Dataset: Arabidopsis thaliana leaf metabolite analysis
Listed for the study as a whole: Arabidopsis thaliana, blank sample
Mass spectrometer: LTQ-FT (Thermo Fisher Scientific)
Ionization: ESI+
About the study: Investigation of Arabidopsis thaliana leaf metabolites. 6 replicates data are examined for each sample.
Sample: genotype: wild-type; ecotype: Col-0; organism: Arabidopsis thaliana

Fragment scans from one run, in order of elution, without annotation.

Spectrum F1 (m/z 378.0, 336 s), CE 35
VS (over 50%): 310.0 | M (5 to 20%): 311.1 309.0 308.0

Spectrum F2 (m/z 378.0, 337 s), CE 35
VS (over 50%): 310.0 | S (20 to 50%): 309.2 | M (5 to 20%): 311.0 308.1

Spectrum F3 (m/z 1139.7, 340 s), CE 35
VS (over 50%): 1082.6 1081.5 | S (20 to 50%): 1122.6 1121.6 | W (up to 5%): 1111.6 1083.6 1054.6 1053.5 1011.6 1010.5

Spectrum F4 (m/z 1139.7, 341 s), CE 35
VS (over 50%): 1082.6 1081.6 | S (20 to 50%): 1122.6 1121.6 | M (5 to 20%): 1083.6 | W (up to 5%): 1123.5 1111.6 1053.5 1011.5 1010.5

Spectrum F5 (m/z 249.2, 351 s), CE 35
VS (over 50%): 173.0 | S (20 to 50%): 115.1 | M (5 to 20%): 231.1 175.2 174.2 117.2 | W (up to 5%): 230.3 191.3 116.5 101.2

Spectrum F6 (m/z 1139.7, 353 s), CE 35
VS (over 50%): 1082.6 1081.6 | S (20 to 50%): 1122.6 1121.6 | W (up to 5%): 1111.7 1083.6 1054.6 1053.5 1011.6 1010.6

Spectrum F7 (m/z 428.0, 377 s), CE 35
VS (over 50%): 348.1 136.2 | M (5 to 20%): 410.0 408.8 349.1 | W (up to 5%): 330.1 315.2 299.0 232.1 137.2

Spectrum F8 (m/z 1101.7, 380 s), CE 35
VS (over 50%): 665.3 | S (20 to 50%): 1043.5 666.4 | M (5 to 20%): 1084.6 1083.5 1044.5 892.4 647.3 486.3 485.2

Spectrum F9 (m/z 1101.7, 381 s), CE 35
VS (over 50%): 665.3 | S (20 to 50%): 1083.6 1043.4 666.3 647.2 | M (5 to 20%): 892.2 607.3 504.2 486.2 485.2

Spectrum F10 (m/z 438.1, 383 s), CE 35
VS (over 50%): 357.9 | M (5 to 20%): 276.0 196.1 | W (up to 5%): 275.3

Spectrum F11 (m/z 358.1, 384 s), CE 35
VS (over 50%): 196.0 | M (5 to 20%): 325.1 | W (up to 5%): 132.2 130.2 129.1 128.1

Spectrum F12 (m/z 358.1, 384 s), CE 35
VS (over 50%): 196.1 | M (5 to 20%): 325.0 | W (up to 5%): 132.2 130.1 129.1 128.1

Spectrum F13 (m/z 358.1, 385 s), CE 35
VS (over 50%): 196.0 | M (5 to 20%): 325.0 | W (up to 5%): 132.2 130.2 129.1 128.1

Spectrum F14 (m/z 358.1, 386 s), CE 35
VS (over 50%): 196.1 | M (5 to 20%): 325.2 | W (up to 5%): 146.2 132.2 130.2 129.2 128.1

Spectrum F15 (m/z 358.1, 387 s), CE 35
VS (over 50%): 196.1 | M (5 to 20%): 324.9 | W (up to 5%): 132.1 130.2 128.1

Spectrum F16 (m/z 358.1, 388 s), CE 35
VS (over 50%): 196.0 | M (5 to 20%): 325.0 | W (up to 5%): 132.0 130.2 129.2 128.2

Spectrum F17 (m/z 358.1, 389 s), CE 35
VS (over 50%): 196.2 | M (5 to 20%): 325.0 | W (up to 5%): 132.2 130.2 128.1

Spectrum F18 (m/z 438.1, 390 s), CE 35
VS (over 50%): 357.9 | M (5 to 20%): 275.9 196.1 | W (up to 5%): 421.1 420.3 419.1 334.0 303.2 292.9 275.2

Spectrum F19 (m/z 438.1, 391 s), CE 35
VS (over 50%): 357.8 | M (5 to 20%): 275.9 196.2 | W (up to 5%): 420.8 419.2 334.0 303.2 293.0 275.0

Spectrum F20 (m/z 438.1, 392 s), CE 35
VS (over 50%): 357.9 | M (5 to 20%): 421.0 293.1 275.9 196.0 | W (up to 5%): 419.0 334.1 304.1 303.1 275.3

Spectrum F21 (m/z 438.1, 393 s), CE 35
VS (over 50%): 358.0 | S (20 to 50%): 196.2 | M (5 to 20%): 420.9 357.4 333.9 303.0 293.1 275.8 | W (up to 5%): 419.9 419.0

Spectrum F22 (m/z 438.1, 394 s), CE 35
VS (over 50%): 357.8 | M (5 to 20%): 421.0 418.8 333.9 292.9 275.8 196.2 | W (up to 5%): 391.1 334.9 303.2

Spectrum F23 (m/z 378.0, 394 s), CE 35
VS (over 50%): 309.9 | S (20 to 50%): 309.1 | M (5 to 20%): 311.0 308.0

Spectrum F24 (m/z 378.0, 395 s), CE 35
VS (over 50%): 309.9 | M (5 to 20%): 311.0 309.0 308.0

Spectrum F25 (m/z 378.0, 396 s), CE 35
VS (over 50%): 310.0 | M (5 to 20%): 311.1 309.2 308.0

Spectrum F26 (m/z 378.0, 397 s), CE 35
VS (over 50%): 309.9 | M (5 to 20%): 310.9 309.0 308.0

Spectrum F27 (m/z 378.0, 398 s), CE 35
VS (over 50%): 309.9 | S (20 to 50%): 309.1 | M (5 to 20%): 310.9 307.9

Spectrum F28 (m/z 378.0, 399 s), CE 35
VS (over 50%): 310.0 | S (20 to 50%): 309.1 | M (5 to 20%): 311.0 308.0

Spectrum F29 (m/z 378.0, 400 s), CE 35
VS (over 50%): 310.0 | M (5 to 20%): 311.0 309.2 308.0

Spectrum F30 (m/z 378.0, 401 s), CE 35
VS (over 50%): 309.9 | M (5 to 20%): 311.0 309.0 307.9

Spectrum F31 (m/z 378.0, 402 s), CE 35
VS (over 50%): 310.0 | S (20 to 50%): 309.2 | M (5 to 20%): 311.1 308.0

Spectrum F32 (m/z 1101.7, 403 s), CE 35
VS (over 50%): 665.3 | S (20 to 50%): 1043.5 666.4 647.3 | M (5 to 20%): 1084.6 1083.6 892.4 607.3 486.3 485.3

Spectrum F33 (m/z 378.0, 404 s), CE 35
VS (over 50%): 309.9 | S (20 to 50%): 309.1 | M (5 to 20%): 310.9 307.9

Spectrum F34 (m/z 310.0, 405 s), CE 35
VS (over 50%): 282.0 268.0 246.0 | S (20 to 50%): 244.0 | M (5 to 20%): 283.0 281.0 247.0 245.0 204.1 202.0

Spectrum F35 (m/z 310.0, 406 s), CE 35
VS (over 50%): 282.0 268.0 246.1 | S (20 to 50%): 245.0 244.1 204.0 | M (5 to 20%): 281.2 267.2 247.1 202.0

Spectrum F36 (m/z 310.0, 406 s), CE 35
VS (over 50%): 282.0 267.9 246.0 | S (20 to 50%): 245.0 244.0 | M (5 to 20%): 283.0 281.1 247.1 204.1 202.1

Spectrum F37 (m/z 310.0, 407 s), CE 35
VS (over 50%): 282.0 268.0 246.0 | S (20 to 50%): 244.0 | M (5 to 20%): 283.0 281.2 247.0 245.1 204.0 202.1

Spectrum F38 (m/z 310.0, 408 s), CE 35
VS (over 50%): 282.0 268.0 246.0 | S (20 to 50%): 245.1 244.1 204.1 | M (5 to 20%): 281.2 247.1 209.1 202.0

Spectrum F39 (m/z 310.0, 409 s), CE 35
VS (over 50%): 282.0 268.0 246.1 | S (20 to 50%): 244.1 | M (5 to 20%): 281.1 267.2 247.2 245.2 204.2 202.0

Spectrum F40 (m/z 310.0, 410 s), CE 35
VS (over 50%): 282.0 268.0 246.0 | S (20 to 50%): 245.1 244.0 204.0 | M (5 to 20%): 283.1 281.0 247.1 202.0

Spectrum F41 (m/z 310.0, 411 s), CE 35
VS (over 50%): 282.0 267.9 246.1 | S (20 to 50%): 245.1 244.1 204.1 | M (5 to 20%): 283.2 281.2 247.2 202.1

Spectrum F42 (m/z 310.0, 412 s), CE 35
VS (over 50%): 282.0 268.0 246.1 | S (20 to 50%): 245.1 244.2 204.1 | M (5 to 20%): 283.1 281.0 247.0 202.0

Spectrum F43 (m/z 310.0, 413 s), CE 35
VS (over 50%): 282.0 267.9 246.1 | S (20 to 50%): 245.1 244.0 204.0 | M (5 to 20%): 283.1 281.1 247.2 202.0

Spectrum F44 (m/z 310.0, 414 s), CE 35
VS (over 50%): 282.0 268.0 246.0 | S (20 to 50%): 245.1 244.0 204.0 | M (5 to 20%): 283.1 281.0 247.0 202.0

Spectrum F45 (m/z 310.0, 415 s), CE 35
VS (over 50%): 282.0 268.0 246.0 | S (20 to 50%): 244.1 204.0 202.1 | M (5 to 20%): 283.1 281.1 247.1 245.1

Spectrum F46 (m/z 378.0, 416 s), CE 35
VS (over 50%): 309.9 | M (5 to 20%): 311.0 309.0 307.9

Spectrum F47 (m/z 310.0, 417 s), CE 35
VS (over 50%): 282.0 267.9 246.1 | S (20 to 50%): 281.2 245.1 244.0 204.1 | M (5 to 20%): 283.0 247.1 202.0

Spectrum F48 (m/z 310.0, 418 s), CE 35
VS (over 50%): 281.9 267.9 246.0 | S (20 to 50%): 245.0 244.0 | M (5 to 20%): 283.1 280.0 247.1 204.0 202.0

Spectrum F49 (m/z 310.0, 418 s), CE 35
VS (over 50%): 282.0 267.9 246.0 | S (20 to 50%): 245.1 244.0 204.0 | M (5 to 20%): 283.0 281.1 247.1 209.1

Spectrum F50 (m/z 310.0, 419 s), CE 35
VS (over 50%): 282.0 267.9 246.1 | S (20 to 50%): 281.2 245.2 244.0 204.0 | M (5 to 20%): 283.0 247.2 202.0

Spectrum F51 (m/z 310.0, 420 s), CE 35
VS (over 50%): 282.0 267.9 246.0 | S (20 to 50%): 245.1 244.0 | M (5 to 20%): 283.1 281.1 247.1 204.0 202.1

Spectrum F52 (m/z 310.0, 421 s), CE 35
VS (over 50%): 281.9 268.0 246.1 | S (20 to 50%): 245.0 244.0 204.1 | M (5 to 20%): 283.1 281.0 247.1 202.0

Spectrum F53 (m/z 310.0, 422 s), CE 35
VS (over 50%): 282.0 267.9 246.0 | S (20 to 50%): 245.1 244.1 204.0 | M (5 to 20%): 283.1 281.0 247.1 202.0

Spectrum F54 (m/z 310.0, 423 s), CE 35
VS (over 50%): 282.0 268.0 246.1 | S (20 to 50%): 281.2 245.0 244.0 | M (5 to 20%): 283.1 247.2 204.0 202.0

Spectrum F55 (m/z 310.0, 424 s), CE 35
VS (over 50%): 282.0 267.9 246.0 | S (20 to 50%): 281.3 245.0 244.0 | M (5 to 20%): 283.1 247.2 204.1 202.0

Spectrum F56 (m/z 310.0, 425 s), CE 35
VS (over 50%): 282.0 268.0 246.1 | S (20 to 50%): 245.1 244.1 204.1 | M (5 to 20%): 281.2 247.1 209.1 202.1

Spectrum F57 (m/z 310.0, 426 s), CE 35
VS (over 50%): 282.0 267.9 246.0 | S (20 to 50%): 244.0 204.0 | M (5 to 20%): 283.0 281.0 247.1 245.0 202.0

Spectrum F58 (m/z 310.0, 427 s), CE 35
VS (over 50%): 282.0 267.9 246.1 | S (20 to 50%): 244.1 | M (5 to 20%): 281.0 280.0 247.2 245.0 204.1 202.1

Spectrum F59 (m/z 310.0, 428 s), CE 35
VS (over 50%): 282.0 267.9 246.0 | S (20 to 50%): 244.1 | M (5 to 20%): 283.1 281.0 247.1 245.1 204.0 202.0

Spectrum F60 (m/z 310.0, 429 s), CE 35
VS (over 50%): 282.1 267.9 246.1 | S (20 to 50%): 245.1 244.1 204.1 | M (5 to 20%): 283.1 281.0 247.1 202.0

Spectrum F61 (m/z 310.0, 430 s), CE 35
VS (over 50%): 282.0 268.0 246.0 | S (20 to 50%): 281.2 245.0 244.1 204.1 | M (5 to 20%): 267.1 247.2 202.1

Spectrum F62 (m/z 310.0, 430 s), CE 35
VS (over 50%): 282.1 268.0 246.0 | S (20 to 50%): 245.1 244.0 204.0 | M (5 to 20%): 283.1 281.1 247.1 202.1

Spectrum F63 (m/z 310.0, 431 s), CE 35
VS (over 50%): 282.0 246.1 | S (20 to 50%): 268.0 245.1 244.1 204.0 | M (5 to 20%): 283.1 267.2 247.0 202.0

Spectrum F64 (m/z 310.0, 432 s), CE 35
VS (over 50%): 282.0 267.9 246.1 | S (20 to 50%): 281.2 245.1 244.0 204.0 | M (5 to 20%): 283.1 247.2 202.1

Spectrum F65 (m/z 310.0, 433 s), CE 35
VS (over 50%): 282.0 268.0 246.1 | S (20 to 50%): 245.1 244.1 204.1 | M (5 to 20%): 283.1 281.0 247.2 202.1

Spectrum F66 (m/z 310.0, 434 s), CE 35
VS (over 50%): 282.0 267.9 246.1 | S (20 to 50%): 245.1 244.1 | M (5 to 20%): 283.0 281.1 247.1 204.1 202.0

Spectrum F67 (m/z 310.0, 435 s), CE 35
VS (over 50%): 282.0 267.9 246.1 | S (20 to 50%): 245.1 244.0 204.1 | M (5 to 20%): 283.1 281.0 247.2 202.1

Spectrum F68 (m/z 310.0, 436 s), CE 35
VS (over 50%): 282.0 267.9 246.1 | S (20 to 50%): 245.1 244.1 204.0 | M (5 to 20%): 283.1 281.0 247.2 202.0

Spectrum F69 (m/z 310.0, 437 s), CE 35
VS (over 50%): 282.0 267.9 246.1 | S (20 to 50%): 245.1 244.1 204.1 | M (5 to 20%): 281.1 247.2 209.1 202.0

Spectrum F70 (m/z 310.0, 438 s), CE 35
VS (over 50%): 282.0 267.9 246.1 | S (20 to 50%): 281.1 245.1 244.0 | M (5 to 20%): 283.1 247.1 204.0 202.0

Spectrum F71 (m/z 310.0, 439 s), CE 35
VS (over 50%): 282.0 268.0 246.1 | S (20 to 50%): 245.0 244.0 | M (5 to 20%): 283.0 281.0 247.1 204.0 202.0

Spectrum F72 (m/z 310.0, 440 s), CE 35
VS (over 50%): 282.1 268.0 246.0 | S (20 to 50%): 245.1 244.0 204.0 | M (5 to 20%): 283.1 267.2 247.1 202.1

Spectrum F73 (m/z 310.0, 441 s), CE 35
VS (over 50%): 282.0 267.9 246.1 | S (20 to 50%): 245.1 244.1 | M (5 to 20%): 283.1 281.0 247.1 204.0 202.0

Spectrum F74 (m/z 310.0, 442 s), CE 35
VS (over 50%): 282.0 268.0 246.0 | S (20 to 50%): 244.0 204.0 | M (5 to 20%): 283.0 281.1 247.0 245.0 202.0

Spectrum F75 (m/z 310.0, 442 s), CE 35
VS (over 50%): 282.0 267.9 246.0 | S (20 to 50%): 245.1 244.0 204.1 | M (5 to 20%): 283.0 281.0 247.2 202.0

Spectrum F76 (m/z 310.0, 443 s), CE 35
VS (over 50%): 282.0 267.9 246.1 | S (20 to 50%): 281.2 245.1 244.1 204.0 | M (5 to 20%): 267.1 247.1 202.0

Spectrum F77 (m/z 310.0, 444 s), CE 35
VS (over 50%): 282.0 267.9 246.0 | S (20 to 50%): 245.0 244.0 203.9 | M (5 to 20%): 283.1 281.0 247.0 202.0

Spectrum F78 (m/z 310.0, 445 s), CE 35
VS (over 50%): 282.1 268.0 246.1 | S (20 to 50%): 281.3 245.1 244.1 | M (5 to 20%): 283.0 247.1 204.1 202.0

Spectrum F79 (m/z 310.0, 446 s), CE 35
VS (over 50%): 282.0 268.0 246.0 | S (20 to 50%): 245.0 244.0 204.0 | M (5 to 20%): 283.1 281.0 247.0 202.1

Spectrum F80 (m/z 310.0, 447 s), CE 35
VS (over 50%): 282.0 268.0 246.0 | S (20 to 50%): 281.1 247.0 245.0 244.0 204.0 | M (5 to 20%): 283.0 202.0

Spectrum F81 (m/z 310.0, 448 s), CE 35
VS (over 50%): 282.0 268.0 246.0 | S (20 to 50%): 281.2 245.0 244.0 | M (5 to 20%): 247.1 209.1 204.1 202.1

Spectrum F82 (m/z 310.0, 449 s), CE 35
VS (over 50%): 282.0 267.8 246.0 | S (20 to 50%): 245.1 244.1 204.1 | M (5 to 20%): 283.1 281.1 247.0 202.1

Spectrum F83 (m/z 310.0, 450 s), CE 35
VS (over 50%): 282.0 268.0 246.1 | S (20 to 50%): 245.1 244.0 204.0 | M (5 to 20%): 283.0 281.0 247.0 202.1

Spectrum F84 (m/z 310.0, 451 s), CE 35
VS (over 50%): 282.0 268.0 246.0 | S (20 to 50%): 245.0 244.1 204.1 | M (5 to 20%): 283.1 281.1 247.0 202.1

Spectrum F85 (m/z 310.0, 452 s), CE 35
VS (over 50%): 282.0 267.9 246.0 | S (20 to 50%): 245.0 244.0 204.1 | M (5 to 20%): 283.0 281.1 247.1 202.0

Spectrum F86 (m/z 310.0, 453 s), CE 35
VS (over 50%): 282.1 268.0 246.1 | S (20 to 50%): 245.1 244.1 204.1 | M (5 to 20%): 283.1 281.1 247.2 202.0

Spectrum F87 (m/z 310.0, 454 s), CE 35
VS (over 50%): 282.0 268.0 246.0 | S (20 to 50%): 245.1 244.0 | M (5 to 20%): 283.1 281.1 247.0 209.2 204.2

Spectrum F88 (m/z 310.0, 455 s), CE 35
VS (over 50%): 282.0 267.9 246.0 | S (20 to 50%): 245.1 244.1 204.0 | M (5 to 20%): 281.2 247.0 209.1 202.1

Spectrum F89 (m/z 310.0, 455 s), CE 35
VS (over 50%): 282.0 267.9 246.1 | S (20 to 50%): 245.0 244.0 204.0 | M (5 to 20%): 283.0 281.0 247.2 202.0

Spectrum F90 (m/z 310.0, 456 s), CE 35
VS (over 50%): 282.0 267.9 246.1 | S (20 to 50%): 281.2 245.1 244.0 204.1 | M (5 to 20%): 267.1 247.2 201.9

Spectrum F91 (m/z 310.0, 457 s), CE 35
VS (over 50%): 282.0 267.9 246.1 | S (20 to 50%): 245.1 244.1 204.0 | M (5 to 20%): 281.2 280.0 247.0 202.0

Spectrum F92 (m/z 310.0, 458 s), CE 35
VS (over 50%): 282.0 267.9 246.1 | S (20 to 50%): 245.1 244.0 204.0 | M (5 to 20%): 283.1 281.2 247.2 201.9

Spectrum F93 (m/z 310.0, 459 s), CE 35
VS (over 50%): 282.0 268.0 246.1 | S (20 to 50%): 245.1 244.1 204.1 | M (5 to 20%): 283.0 281.1 267.3 247.1

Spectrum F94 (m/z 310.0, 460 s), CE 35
VS (over 50%): 282.1 268.0 246.0 | S (20 to 50%): 244.0 | M (5 to 20%): 283.1 281.0 247.1 245.1 204.1 202.0

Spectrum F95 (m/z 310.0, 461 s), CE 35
VS (over 50%): 282.0 268.0 246.0 | S (20 to 50%): 245.0 244.0 | M (5 to 20%): 283.1 281.0 247.1 204.0 202.0

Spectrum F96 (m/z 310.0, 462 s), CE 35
VS (over 50%): 282.0 267.9 246.1 | S (20 to 50%): 245.1 244.1 204.0 | M (5 to 20%): 283.1 281.1 247.0 202.0

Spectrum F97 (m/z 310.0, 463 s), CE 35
VS (over 50%): 282.0 267.9 246.1 | S (20 to 50%): 245.0 244.0 204.1 | M (5 to 20%): 283.1 281.0 247.2 202.1

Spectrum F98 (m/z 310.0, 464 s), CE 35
VS (over 50%): 282.0 268.1 246.0 | S (20 to 50%): 245.1 244.0 204.0 | M (5 to 20%): 283.1 281.0 247.0 202.0

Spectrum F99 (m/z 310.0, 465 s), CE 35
VS (over 50%): 282.0 267.9 246.1 | S (20 to 50%): 281.2 245.1 244.0 204.0 | M (5 to 20%): 283.1 247.0 202.0

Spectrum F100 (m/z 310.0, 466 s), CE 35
VS (over 50%): 282.0 267.8 246.1 | S (20 to 50%): 244.0 | M (5 to 20%): 281.2 247.1 245.1 209.1 204.1 201.9
